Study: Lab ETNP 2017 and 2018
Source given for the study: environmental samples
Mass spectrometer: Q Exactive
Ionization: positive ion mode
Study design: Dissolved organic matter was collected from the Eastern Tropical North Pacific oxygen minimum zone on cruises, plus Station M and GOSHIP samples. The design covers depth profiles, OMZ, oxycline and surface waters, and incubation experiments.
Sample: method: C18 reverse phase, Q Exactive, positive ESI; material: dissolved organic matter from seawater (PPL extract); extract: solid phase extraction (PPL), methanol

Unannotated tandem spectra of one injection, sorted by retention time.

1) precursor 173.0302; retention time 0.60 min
Product m/z	Height
99.0033	10
122.0193	60
132.0037	14
150.0143	100

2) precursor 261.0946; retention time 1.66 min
Product m/z	Height
86.0601	2
91.0543	2
93.0695	2
95.0496	2
111.0444	3
113.0599	2
121.0652	2
122.0973	2
131.0859	3
149.0237	2
157.1004	2
169.0997	2
173.0965	2
187.1125	2
197.0967	2
197.1317	2
215.1074	4
217.1356	2
237.9085	4
243.1111	3
243.1345	3
261.0946	100

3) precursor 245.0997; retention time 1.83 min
Product m/z	Height
81.0702	2
109.0650	2
111.0438	2
130.0816	1
135.0805	1
140.1070	3
153.0550	2
157.0478	1
171.0639	2
171.1164	2
181.0480	2
181.0868	2
185.0957	2
185.1328	2
187.0273	3
199.1121	2
209.0815	2
213.0728	4
214.1288	1
222.0520	1
228.1011	2
245.0997	100

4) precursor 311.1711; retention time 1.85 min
Product m/z	Height
81.0449	5
122.0713	44
123.0791	27
136.0758	23
153.1022	17
263.1509	5
293.1155	4
293.1611	100
311.1693	60

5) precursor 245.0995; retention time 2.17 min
Product m/z	Height
85.0287	1
99.0440	3
107.0857	2
111.0439	2
121.0647	1
123.0681	1
135.0811	1
137.0596	2
139.0388	2
153.0550	2
163.0747	1
171.0810	1
181.0864	1
185.1322	2
186.0907	2
199.0599	2
199.0764	1
199.1115	1
217.1344	2
227.0470	1
227.0890	1
245.0995	100

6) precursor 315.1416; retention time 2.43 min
Product m/z	Height
93.0702	3
95.0491	4
123.0805	3
135.0807	3
137.0599	4
147.0802	4
149.0600	4
153.0545	3
159.0809	3
175.0744	3
189.0908	3
191.0708	3
205.0861	4
215.1063	3
233.0816	4
251.0903	3
261.0756	3
297.0979	3
297.1440	3
298.0949	3
298.1278	3
315.1403	100

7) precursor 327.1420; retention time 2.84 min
Product m/z	Height
95.0494	6
109.0649	5
124.0756	13
149.0963	5
159.0803	5
173.0960	6
175.0756	7
180.1019	14
189.0910	8
203.1070	6
217.0858	9
219.1019	5
245.0795	10
245.1175	5
263.0932	8
291.0894	5
291.1266	8
292.1176	8
309.1018	13
309.1453	13
310.1291	8
327.1384	100

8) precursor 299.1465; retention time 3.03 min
Product m/z	Height
83.0494	5
95.0492	5
97.0648	5
109.0650	5
119.0860	5
123.0806	5
145.1014	5
147.0809	6
161.0959	6
163.0755	4
173.0965	5
175.0750	8
189.0905	7
193.0865	5
203.0705	4
217.0861	10
225.1319	7
235.0954	9
263.0927	10
281.1002	8
281.1469	5
299.1465	100

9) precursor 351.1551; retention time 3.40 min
Product m/z	Height
105.0701	4
145.1014	5
173.0967	5
185.0963	4
189.0909	4
199.1123	6
217.1224	4
227.1069	5
241.1220	6
243.1017	5
269.1183	7
273.1166	4
287.0934	6
287.1294	8
301.1176	7
305.1030	12
305.1461	8
315.1273	9
319.1295	9
333.1031	7
333.1441	32
351.1528	100

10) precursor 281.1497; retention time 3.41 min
Product m/z	Height
119.0856	10
133.1012	7
145.1013	7
147.0805	11
147.0918	34
147.1167	7
161.0964	10
165.1024	32
175.0750	10
175.1114	9
189.0906	12
217.0850	12
217.1195	8
235.0969	7
235.1441	7
236.1285	11
245.1275	12
249.0874	20
263.0892	12
263.1384	29
264.1234	12
281.1469	100

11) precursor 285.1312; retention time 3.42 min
Product m/z	Height
107.0857	9
109.0648	8
119.0854	11
128.0820	11
135.0806	9
147.0807	8
151.0755	8
161.0597	8
161.0960	8
175.0754	12
175.1114	11
177.0908	9
193.0863	11
203.0704	11
203.1064	13
221.0807	15
221.1149	9
231.1016	8
249.1117	11
267.0844	13
268.1184	10
285.1302	100

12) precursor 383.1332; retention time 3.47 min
Product m/z	Height
157.1011	17
159.0810	20
173.0963	19
185.0962	18
189.0910	23
213.0916	23
215.1068	23
227.1068	22
229.1226	19
231.1022	20
255.1021	20
257.1175	17
259.0952	24
273.1128	25
283.0971	21
301.1083	40
319.1190	48
329.1025	25
337.1320	29
347.1136	36
365.1234	49
383.1306	100

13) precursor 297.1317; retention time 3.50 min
Product m/z	Height
124.0759	9
133.1010	7
145.1012	8
147.0806	10
159.0803	8
161.0958	9
163.0749	8
166.1227	10
173.0962	8
177.0913	9
187.1118	8
191.1059	9
205.0854	11
215.1062	10
219.1008	7
233.0799	9
233.1158	14
261.1142	12
279.0835	7
279.1310	18
280.1168	11
297.1324	100

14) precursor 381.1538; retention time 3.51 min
Product m/z	Height
101.0597	18
157.1012	16
199.1114	17
215.1060	18
227.1068	15
231.1020	16
243.1007	18
257.1170	16
271.0976	19
271.1320	19
281.1182	15
289.1085	20
299.0910	15
299.1279	28
317.1053	28
317.1337	26
327.1238	15
335.1143	28
345.1367	21
363.1063	40
363.1550	36
381.1573	100

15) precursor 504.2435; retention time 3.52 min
Product m/z	Height
97.0651	5
109.0649	7
111.0441	6
121.0646	6
123.0809	5
125.0593	9
135.0806	6
147.0800	6
164.0396	6
165.0555	7
205.0865	7
344.1360	8
377.1222	12
405.1186	14
423.1281	7
433.1072	7
455.9204	7
504.2473	100

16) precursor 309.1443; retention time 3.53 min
Product m/z	Height
124.0759	8
145.1015	10
147.0805	7
157.1013	8
161.0962	8
175.1113	9
185.0958	8
189.0912	9
192.1383	13
199.1112	7
203.1059	11
217.1231	7
236.1288	15
245.1188	11
246.1130	15
263.1400	21
264.1232	70
273.1172	9
291.0951	12
291.1335	53
292.1179	43
309.1423	100

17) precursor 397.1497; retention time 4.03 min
Product m/z	Height
109.0651	21
157.1013	24
159.0807	23
173.0962	20
213.0916	20
213.1276	22
227.1073	21
241.1233	23
243.1018	21
245.1170	27
259.0975	24
269.1180	38
273.1129	31
287.1284	39
297.1125	25
315.1232	44
333.0971	22
333.1345	50
343.1180	32
361.1298	46
379.1390	45
397.1469	100

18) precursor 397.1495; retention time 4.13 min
Product m/z	Height
109.0649	16
159.0808	17
163.0756	17
171.1169	17
173.0965	19
201.0910	18
203.1071	18
227.1074	26
241.1232	20
259.0977	20
269.1174	24
273.1123	33
287.1282	36
297.1123	20
315.1225	36
315.1612	20
333.1346	34
343.1176	20
351.1447	24
361.1294	43
379.1380	54
397.1461	100

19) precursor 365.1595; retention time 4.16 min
Product m/z	Height
159.0806	14
171.1170	13
173.0963	14
199.1116	14
213.0917	14
213.1273	16
215.1062	14
227.1067	17
241.1217	14
255.1022	18
255.1378	19
273.1128	18
283.1336	16
301.1088	21
301.1442	26
319.1190	21
319.1578	15
329.1398	18
333.1429	14
347.1146	29
347.1536	32
365.1624	100

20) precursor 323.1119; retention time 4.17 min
Product m/z	Height
95.0494	15
119.0855	15
145.1013	15
157.1010	18
171.1170	16
173.0965	21
175.1114	16
185.0967	15
189.0909	21
203.1061	19
217.0855	17
217.1212	16
231.1014	23
241.1223	15
259.0955	20
259.1335	28
277.1074	18
287.1291	21
291.1343	19
305.1043	22
305.1434	35
323.1111	100

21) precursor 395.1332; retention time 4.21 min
Product m/z	Height
95.0490	16
197.0969	15
215.1071	15
229.1223	16
243.1022	15
257.1170	18
285.1128	26
285.1490	22
289.1090	15
303.1233	19
313.1074	25
313.1376	26
331.1188	36
331.1556	21
341.1393	16
349.1276	21
359.1098	19
359.1521	28
363.2283	15
377.1269	35
377.1708	26
395.1314	100

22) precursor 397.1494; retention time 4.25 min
Product m/z	Height
173.0961	24
185.0964	19
199.1121	23
201.0910	19
203.1064	21
227.1066	29
231.1009	22
241.1230	23
243.1019	18
243.1380	18
259.0965	19
269.1172	24
273.1124	24
287.1287	37
297.1125	19
315.1230	46
333.1344	46
343.1182	25
351.1436	18
361.1276	39
379.1383	46
397.1462	100

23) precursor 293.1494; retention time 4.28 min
Product m/z	Height
124.0757	10
138.0913	7
152.0707	12
159.1169	7
173.0963	7
187.1124	8
201.0909	6
202.1229	74
203.1069	9
218.1176	19
220.1334	99
229.1232	7
230.1174	7
231.1508	7
247.1371	6
257.1267	8
258.1127	15
264.1232	100
275.1380	30
276.1227	9
276.1439	8
293.1470	54

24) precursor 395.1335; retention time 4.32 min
Product m/z	Height
109.0648	18
143.0857	13
157.1009	14
187.1118	14
215.1081	18
229.1226	15
241.1231	20
243.1006	16
257.1180	18
271.1339	18
285.1122	23
303.1240	14
313.1077	16
313.1448	22
331.1218	24
331.1534	28
349.1281	20
359.1134	22
359.1496	25
377.1166	33
377.1682	31
395.1309	100

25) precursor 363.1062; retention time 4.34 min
Product m/z	Height
105.0699	33
119.0856	33
157.1010	47
163.0757	37
169.1015	33
173.0963	34
211.1111	37
213.1273	44
227.1072	47
229.1223	43
241.1217	45
255.1020	37
255.1380	42
273.1115	35
283.1341	49
301.1102	58
301.1456	71
319.1192	62
319.1584	38
329.1408	54
347.1135	77
347.1535	100

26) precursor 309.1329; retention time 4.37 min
Product m/z	Height
119.0858	15
121.1016	14
131.0856	16
145.1017	16
147.0807	15
157.1013	17
161.0962	18
173.0962	19
175.1116	23
185.0968	15
189.0910	20
199.1115	19
203.1069	29
217.0865	18
217.1221	24
245.1173	31
263.1302	18
265.1199	16
273.1135	22
291.1221	24
291.1464	32
309.1354	100

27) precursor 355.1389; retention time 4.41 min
Product m/z	Height
157.1010	21
159.1170	19
161.0966	20
187.1117	19
199.1119	21
203.1067	34
213.0912	23
217.1225	28
227.1077	18
231.1018	33
245.1172	34
263.1277	19
273.1123	45
273.1482	21
291.1231	48
301.1068	20
309.1349	27
319.1180	46
319.1549	19
337.1292	48
337.1652	22
355.1359	100

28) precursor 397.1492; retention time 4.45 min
Product m/z	Height
135.0806	17
161.0962	19
173.0963	18
203.1068	19
215.1067	19
225.1280	16
227.1069	17
229.1219	20
243.1383	17
245.1174	19
269.1174	30
273.1122	24
287.1284	38
297.1117	19
315.1224	36
333.1341	44
343.1176	17
351.1438	29
361.1256	38
361.1646	21
379.1372	47
397.1462	100

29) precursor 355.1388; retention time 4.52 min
Product m/z	Height
143.0851	16
157.1012	19
161.0967	18
189.0912	18
199.1116	16
203.1066	24
217.1221	19
227.1083	17
229.1228	17
231.1024	18
245.1171	31
259.0977	16
263.1277	20
273.1125	32
277.1080	19
291.1230	43
309.1343	23
319.1175	27
319.1551	22
337.1286	40
337.1659	18
355.1359	100

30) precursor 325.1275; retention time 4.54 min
Product m/z	Height
119.0855	10
133.1013	8
145.1014	12
159.0808	9
173.0960	13
187.1119	11
191.1068	10
201.0912	12
215.1066	16
217.1226	8
219.1014	13
233.1164	15
243.1015	11
247.0952	9
261.1122	24
261.1478	9
279.1208	16
289.1077	14
289.1442	12
307.1190	19
307.1554	9
325.1261	100

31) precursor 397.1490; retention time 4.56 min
Product m/z	Height
109.0649	29
157.1011	23
173.0963	27
199.1115	26
227.1062	23
241.1221	29
243.1392	24
245.1176	26
269.1180	32
273.1129	24
287.1284	36
315.1225	54
315.1592	23
333.1339	50
343.1202	23
343.1501	23
351.1419	37
361.1263	48
361.1651	28
379.1335	46
379.1771	23
397.1461	100

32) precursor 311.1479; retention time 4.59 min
Product m/z	Height
93.0699	8
105.0698	8
107.0857	9
119.0855	8
133.1014	9
145.1010	11
161.0961	10
173.0962	12
177.0912	9
187.1116	10
201.0908	9
205.0859	9
219.1020	11
229.1227	11
247.0961	11
247.1332	15
265.1046	10
275.1284	14
293.1027	12
293.1394	17
294.1335	9
311.1470	100

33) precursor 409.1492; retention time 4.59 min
Product m/z	Height
95.0493	16
105.0699	28
111.0442	18
143.0438	14
153.0547	21
185.0962	17
187.1122	14
201.0914	14
239.1068	14
257.1176	17
285.1122	14
299.1281	26
303.1230	14
317.1394	22
327.1228	20
327.1598	17
345.1338	33
363.1431	17
373.1251	21
391.1352	38
391.1785	16
409.1466	100

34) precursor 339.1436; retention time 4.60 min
Product m/z	Height
119.0857	11
145.1014	12
157.1014	12
161.0963	12
171.1171	11
173.0964	12
187.1116	19
201.0913	12
215.1072	17
229.1223	21
233.1165	12
247.1317	14
257.1176	19
261.1128	14
275.1283	30
285.1121	11
293.1397	14
303.1231	23
303.1594	11
321.1336	39
321.1718	14
339.1411	100

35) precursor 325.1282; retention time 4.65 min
Product m/z	Height
107.0855	20
135.0803	18
157.1015	19
159.1171	21
173.0959	22
175.1118	22
187.1121	20
191.1067	19
201.0913	22
215.1072	27
217.1225	25
219.1020	32
233.1172	28
243.1384	18
261.1126	41
261.1486	20
279.1212	28
289.1075	28
289.1433	22
307.1181	47
307.1555	25
325.1262	100

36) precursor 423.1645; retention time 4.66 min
Product m/z	Height
95.0491	17
109.0648	20
157.1014	16
183.1171	15
201.0910	18
211.1110	21
213.0909	16
231.1015	15
239.1069	17
255.1385	14
267.1384	18
285.1486	18
295.1328	21
299.1280	19
313.1439	22
341.1388	32
359.1504	39
377.1230	17
377.1600	17
387.1427	26
405.1554	40
423.1601	100

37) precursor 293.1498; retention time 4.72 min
Product m/z	Height
98.0604	28
119.0857	30
124.0758	49
143.0857	28
145.1013	43
159.0809	30
159.1171	39
173.0965	42
178.0863	75
187.1122	47
196.0972	70
201.1271	34
202.1228	67
215.1067	41
229.1223	53
233.1151	32
247.1434	57
248.1282	100
275.0990	38
275.1313	54
275.1661	28
276.1233	39

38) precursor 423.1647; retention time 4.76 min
Product m/z	Height
81.0702	15
157.1013	15
161.0961	15
173.0965	15
185.0958	15
211.1127	14
225.1274	19
227.1071	15
253.1222	17
271.1334	14
281.1170	14
295.1332	16
299.1281	21
313.1441	23
341.1377	23
345.1350	14
359.1497	21
387.1402	21
387.1831	14
391.1406	16
405.1532	39
423.1622	100

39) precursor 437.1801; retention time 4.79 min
Product m/z	Height
93.0701	15
95.0493	18
119.0857	17
123.0806	15
161.0966	15
171.1167	14
225.1277	15
241.1226	14
253.1216	14
267.1383	15
269.1174	14
295.1335	14
313.1438	19
327.1594	14
355.1545	24
373.1259	21
373.1666	16
383.1510	16
401.1612	30
419.1319	21
419.1768	31
437.1855	100

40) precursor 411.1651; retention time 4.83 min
Product m/z	Height
95.0492	20
109.0649	20
173.0963	21
187.1125	22
213.1277	19
215.1075	20
227.1074	23
231.1016	20
241.1227	25
255.1021	19
273.1125	20
283.1333	27
287.1283	21
301.1436	32
329.1392	43
347.1126	22
347.1500	40
357.1335	22
365.1631	19
375.1446	54
393.1536	48
411.1617	100

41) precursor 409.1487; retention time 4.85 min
Product m/z	Height
109.0648	38
159.0807	38
175.0753	44
201.0908	36
211.1125	46
213.1275	34
229.1227	36
241.1224	41
271.1329	36
285.1122	44
299.1281	53
317.1379	54
327.1219	43
327.1602	44
345.1339	71
345.1702	38
355.1551	46
363.1441	45
373.1244	56
373.1693	42
391.1342	100
391.1779	54

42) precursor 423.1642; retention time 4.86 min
Product m/z	Height
95.0492	17
109.0649	15
159.0806	11
173.0964	13
199.1120	12
209.1327	11
225.1273	12
227.1073	13
241.1228	12
253.1227	16
285.1128	13
295.1341	13
299.1283	16
313.1442	21
317.1401	12
341.1390	23
359.1493	27
377.1611	16
387.1419	21
405.1145	11
405.1521	24
423.1623	100

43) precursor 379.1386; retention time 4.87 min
Product m/z	Height
157.1012	12
161.0960	10
183.1165	12
199.1117	10
213.1273	12
227.1068	11
227.1429	9
241.1219	11
255.1387	10
269.1183	14
269.1507	10
283.1335	10
287.1284	17
297.1491	11
315.1231	20
315.1592	20
333.1336	14
343.1178	10
343.1553	16
361.1284	22
361.1667	24
379.1362	100

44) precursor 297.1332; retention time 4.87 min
Product m/z	Height
83.0493	9
109.0649	11
119.0858	10
145.1013	10
151.0753	10
158.0840	17
159.0679	17
159.1171	10
173.0961	15
176.0944	19
187.1119	13
191.1069	16
205.1226	17
215.1070	15
219.1013	12
233.1172	35
237.0696	16
251.1273	22
255.0798	19
261.1123	15
279.1232	23
297.1313	100

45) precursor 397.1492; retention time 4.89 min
Product m/z	Height
119.0858	29
123.0803	27
143.0854	28
171.1168	28
175.1121	28
189.0904	28
203.1067	32
227.1081	33
243.1380	30
269.1182	32
287.1286	41
315.1231	53
315.1592	41
319.1183	31
333.1337	62
333.1707	28
351.1453	33
361.1276	44
361.1642	35
379.1345	61
379.1823	35
397.1448	100

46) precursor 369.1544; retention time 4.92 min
Product m/z	Height
95.0491	31
123.0805	29
147.0804	31
157.1019	30
171.1164	31
187.1112	29
189.0908	31
217.1222	35
227.1072	32
231.1378	33
241.1226	35
245.1179	36
259.1338	50
269.1190	29
273.1128	28
287.1279	63
291.1231	27
305.1385	71
315.1228	32
333.1334	62
351.1445	73
369.1510	100

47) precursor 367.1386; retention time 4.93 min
Product m/z	Height
157.1013	17
171.1169	20
173.0960	20
199.1123	16
201.0913	18
215.1065	19
229.1225	27
243.1019	18
243.1379	18
257.1174	25
257.1541	17
275.1282	25
285.1128	21
285.1481	22
303.1233	38
303.1592	27
321.1342	24
331.1176	23
331.1547	25
349.1281	46
349.1656	27
367.1364	100

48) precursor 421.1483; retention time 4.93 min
Product m/z	Height
107.0857	10
109.0649	9
119.0857	9
145.1016	8
161.0961	9
195.1173	8
225.1280	8
227.1070	8
283.1335	9
293.1536	9
311.1280	12
315.1240	8
329.1397	9
339.1594	10
357.1314	14
357.1711	15
375.1433	15
385.1285	9
385.1662	9
403.1281	15
403.1844	21
421.1466	100

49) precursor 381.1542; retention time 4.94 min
Product m/z	Height
83.0495	14
107.0856	14
157.1012	16
173.0961	16
185.1322	16
215.1065	18
229.1223	20
243.1387	18
253.1235	14
257.1175	21
271.1330	25
275.1280	20
289.1439	20
299.1277	25
299.1644	17
317.1391	39
335.1458	21
345.1335	35
345.1700	16
363.1442	47
363.1820	17
381.1523	100

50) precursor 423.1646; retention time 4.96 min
Product m/z	Height
93.0701	37
133.1012	38
157.1014	36
161.0962	37
185.0966	39
201.0911	41
211.1119	40
227.1074	36
255.1382	37
267.1374	36
295.1326	37
299.1277	38
313.1440	57
327.1238	35
331.1536	53
341.1390	48
341.1754	40
359.1496	100
377.1602	53
387.1398	66
405.1503	94
405.1967	38

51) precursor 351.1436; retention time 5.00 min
Product m/z	Height
145.1012	10
157.1013	13
171.1167	14
173.0959	10
199.1118	12
213.1277	10
227.1066	12
231.1374	10
241.1227	16
243.1379	10
245.1172	12
259.1332	16
269.1189	13
269.1522	11
287.1285	23
287.1639	13
305.1388	18
315.1226	15
315.1592	17
333.1341	27
333.1707	17
351.1416	100

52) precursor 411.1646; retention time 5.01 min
Product m/z	Height
119.0854	42
131.0857	41
151.0757	44
159.0806	43
187.1120	49
211.1122	47
215.1074	40
241.1239	51
245.1179	42
255.1384	40
259.1331	41
283.1334	65
287.1277	44
301.1438	60
311.1287	47
315.1223	46
329.1389	100
333.1332	45
347.1497	93
357.1332	62
375.1409	70
393.1533	77

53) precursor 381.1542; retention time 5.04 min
Product m/z	Height
119.0855	18
145.1012	19
159.1165	17
161.0960	17
173.0959	17
187.1115	18
215.1070	19
229.1224	23
257.1175	23
271.1331	29
275.1285	17
289.1440	22
299.1281	38
299.1650	18
317.1385	41
317.1750	18
335.1494	28
345.1331	35
345.1708	24
363.1440	41
363.1877	23
381.1522	100

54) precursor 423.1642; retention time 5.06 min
Product m/z	Height
95.0492	8
123.0805	9
159.0808	10
161.0966	9
171.1165	8
211.1121	8
215.1071	9
243.1384	9
253.1230	10
271.1332	10
295.1322	8
299.1284	10
313.1444	13
331.1544	10
341.1388	17
341.1761	8
359.1490	18
377.1609	18
387.1422	17
405.1500	18
405.1937	10
423.1580	100

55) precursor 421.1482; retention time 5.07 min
Product m/z	Height
95.0492	11
107.0858	9
145.1015	10
159.0805	9
183.1165	9
215.1079	13
225.1276	10
227.1066	11
283.1322	9
297.1486	10
315.1588	10
329.1380	10
339.1222	11
339.1597	15
357.1331	10
357.1705	15
375.1440	9
385.1281	10
385.1652	13
403.1379	21
403.1843	25
421.1457	100

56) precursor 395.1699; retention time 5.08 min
Product m/z	Height
107.0855	15
147.0806	15
157.1015	16
161.0959	18
229.1217	18
243.1380	20
257.1174	17
267.1376	17
271.1334	24
285.1125	17
285.1490	25
289.1441	16
303.1595	18
313.1439	33
331.1169	20
331.1551	40
341.1390	15
349.1658	18
359.1483	33
377.1217	23
377.1613	38
395.1674	100

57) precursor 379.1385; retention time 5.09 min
Product m/z	Height
157.1014	13
173.0961	12
183.1177	12
199.1113	16
227.1077	14
227.1432	12
241.1220	12
255.1386	16
259.1331	13
269.1193	17
269.1527	18
287.1288	14
297.1124	12
297.1487	22
315.1230	24
315.1597	27
333.1335	15
333.1718	13
343.1548	21
361.1278	31
361.1658	36
379.1360	100

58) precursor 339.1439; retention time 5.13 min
Product m/z	Height
109.0649	20
119.0853	21
145.1015	21
149.0960	18
157.1012	16
159.1167	17
173.0963	19
175.1118	17
187.1120	24
201.0913	18
215.1069	24
229.1222	31
257.1170	25
261.1126	21
275.1282	46
275.1641	17
293.1386	26
303.1231	31
303.1597	24
321.1337	42
321.1693	21
339.1417	100

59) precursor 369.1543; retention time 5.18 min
Product m/z	Height
95.0493	24
107.0856	26
145.1009	26
159.0804	25
159.1170	24
161.0961	31
175.0757	24
199.1118	30
203.1063	25
217.1217	29
231.1371	26
241.1229	29
245.1167	32
259.1333	47
269.1178	25
273.1117	24
287.1282	49
305.1387	58
315.1225	26
333.1329	45
351.1448	62
369.1508	100

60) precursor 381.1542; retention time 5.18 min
Product m/z	Height
95.0492	15
105.0699	17
161.0964	16
187.1120	16
199.1121	15
215.1071	19
229.1225	17
243.1390	18
253.1228	18
257.1171	19
271.1329	31
275.1280	18
285.1489	15
289.1439	21
299.1280	28
299.1648	16
317.1389	39
335.1497	23
345.1339	36
345.1703	18
363.1414	45
381.1517	100

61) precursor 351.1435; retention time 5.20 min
Product m/z	Height
93.0700	11
109.0649	11
119.0857	12
157.1015	11
171.1169	13
185.0963	11
199.1118	12
213.1277	11
227.1069	12
241.1226	14
243.1386	11
245.1174	13
259.1331	17
269.1528	15
287.1283	25
287.1639	18
305.1388	20
315.1231	17
315.1592	20
333.1335	29
333.1707	19
351.1417	100

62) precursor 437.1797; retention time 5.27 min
Product m/z	Height
95.0490	14
105.0698	16
109.0648	19
119.0858	15
121.1013	12
123.0806	12
145.1013	14
173.0961	12
199.1123	12
213.1274	14
227.1066	14
255.1382	12
285.1489	16
313.1439	17
327.1596	18
355.1537	17
373.1648	24
383.1490	12
391.1777	15
401.1572	22
419.1716	27
437.1758	100

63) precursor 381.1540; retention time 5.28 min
Product m/z	Height
105.0698	28
119.0856	20
164.0705	18
173.0961	17
185.1325	18
229.1225	20
243.1381	19
253.1231	17
255.1377	17
257.1169	19
271.1329	29
275.1280	19
289.1442	19
299.1279	32
299.1642	21
317.1384	44
335.1498	23
345.1334	30
345.1705	26
363.1432	45
363.1812	23
381.1515	100
